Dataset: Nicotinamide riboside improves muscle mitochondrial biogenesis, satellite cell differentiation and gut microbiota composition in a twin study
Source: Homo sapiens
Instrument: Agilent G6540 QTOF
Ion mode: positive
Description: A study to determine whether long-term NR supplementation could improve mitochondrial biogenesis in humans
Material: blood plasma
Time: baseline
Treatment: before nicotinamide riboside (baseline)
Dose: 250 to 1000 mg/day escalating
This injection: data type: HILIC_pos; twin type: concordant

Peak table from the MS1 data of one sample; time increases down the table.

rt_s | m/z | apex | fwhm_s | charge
5 | 498.410 | 4.0e2 | 9 | -
7 | 156.113 | 6.5e2 | 20 | -
7 | 379.312 | 5.1e2 | 6 | -
8 | 243.134 | 8.2e2 | 3 | -
8 | 422.352 | 4.6e2 | 5 | -
8 | 484.379 | 5.0e2 | 6 | -
9 | 213.141 | 7.9e2 | 10 | -
10 | 235.132 | 5.8e2 | 7 | -
10 | 528.432 | 5.1e2 | 13 | -
10 | 385.353 | 1.1e3 | 9 | -
10 | 182.131 | 4.9e2 | 9 | -
10 | 150.073 | 4.6e2 | 2 | -
11 | 155.117 | 6.2e2 | 16 | -
11 | 112.039 | 5.7e2 | 8 | -
11 | 453.342 | 4.6e2 | 5 | -
12 | 410.347 | 6.1e2 | 16 | -
12 | 251.185 | 5.8e2 | 11 | -
12 | 300.199 | 5.4e2 | 4 | -
12 | 400.308 | 4.5e2 | 11 | -
12 | 137.071 | 5.9e2 | 14 | -
12 | 288.230 | 4.3e2 | 6 | -
13 | 243.136 | 1.0e3 | 2 | -
13 | 283.174 | 6.7e2 | 10 | -
13 | 170.154 | 5.0e2 | 11 | -
13 | 429.342 | 4.4e2 | 9 | -
13 | 223.179 | 4.4e2 | 6 | -
13 | 172.098 | 6.1e2 | 11 | -
13 | 199.181 | 6.1e2 | 15 | -
13 | 508.539 | 4.1e2 | 5 | -
14 | 242.224 | 8.4e2 | 7 | -
14 | 226.124 | 4.1e2 | 7 | -
15 | 145.077 | 5.2e2 | 9 | -
15 | 251.182 | 4.0e2 | 10 | -
15 | 454.376 | 6.1e2 | 12 | -
15 | 337.321 | 6.1e2 | 2 | -
15 | 422.349 | 5.6e2 | 8 | -
15 | 346.131 | 4.5e2 | 14 | -
15 | 224.129 | 4.5e2 | 3 | -
15 | 107.070 | 4.4e2 | 13 | -
15 | 223.989 | 4.4e2 | 6 | -
15 | 150.076 | 4.0e2 | 7 | -
16 | 396.355 | 7.5e2 | 5 | -
16 | 279.162 | 5.6e2 | 6 | -
16 | 406.202 | 4.4e2 | 9 | -
16 | 125.070 | 4.3e2 | 8 | -
16 | 268.229 | 4.1e2 | 9 | -
16 | 285.298 | 1.2e3 | 10 | -
16 | 312.157 | 6.9e2 | 10 | -
16 | 325.200 | 5.3e2 | 11 | -
16 | 153.102 | 5.3e2 | 5 | -
16 | 126.108 | 5.0e2 | 9 | -
17 | 195.147 | 1.1e3 | 11 | -
17 | 710.205 | 6.5e2 | 16 | -
17 | 208.134 | 5.5e2 | 6 | -
18 | 277.198 | 6.3e2 | 20 | -
18 | 171.102 | 4.7e2 | 7 | -
18 | 169.133 | 4.3e2 | 9 | -
18 | 344.228 | 4.0e2 | 10 | -
18 | 111.091 | 8.0e2 | 11 | -
18 | 327.199 | 5.3e2 | 9 | -
18 | 174.127 | 4.2e2 | 4 | -
18 | 182.986 | 4.1e2 | 7 | -
19 | 322.288 | 9.7e2 | 6 | -
19 | 378.325 | 8.6e2 | 9 | -
19 | 213.143 | 7.7e2 | 7 | -
19 | 124.039 | 5.1e2 | 7 | -
19 | 352.321 | 4.6e2 | 5 | -
19 | 172.095 | 4.3e2 | 10 | -
19 | 398.370 | 4.1e2 | 9 | -
19 | 358.094 | 1.0e3 | 11 | -
19 | 209.164 | 7.9e2 | 11 | -
19 | 364.306 | 7.2e2 | 16 | -
19 | 211.144 | 4.8e2 | 5 | -
19 | 235.135 | 4.5e2 | 5 | -
19 | 462.318 | 4.3e2 | 6 | -
19 | 429.337 | 4.0e2 | 6 | -
20 | 262.253 | 7.6e2 | 13 | -
20 | 396.351 | 5.7e2 | 8 | -
20 | 372.276 | 5.1e2 | 7 | -
20 | 169.086 | 4.1e2 | 10 | -
21 | 242.221 | 7.5e2 | 6 | -
21 | 300.203 | 6.3e2 | 4 | -
21 | 176.145 | 5.8e2 | 6 | -
21 | 153.139 | 5.2e2 | 13 | -
21 | 172.169 | 5.1e2 | 7 | -
21 | 141.102 | 4.4e2 | 13 | -
21 | 234.098 | 4.3e2 | 6 | -
21 | 351.328 | 6.6e2 | 4 | -
21 | 312.160 | 6.4e2 | 4 | -
21 | 325.205 | 4.9e2 | 5 | -
21 | 188.127 | 4.8e2 | 5 | -
21 | 172.134 | 4.2e2 | 4 | -
22 | 319.284 | 5.9e2 | 9 | -
22 | 347.315 | 5.6e2 | 10 | -
22 | 167.116 | 4.8e2 | 6 | -
22 | 157.169 | 4.7e2 | 10 | -
22 | 484.407 | 4.6e2 | 5 | -
22 | 272.235 | 4.5e2 | 4 | -
23 | 239.148 | 8.3e2 | 21 | -
23 | 245.193 | 6.1e2 | 15 | -
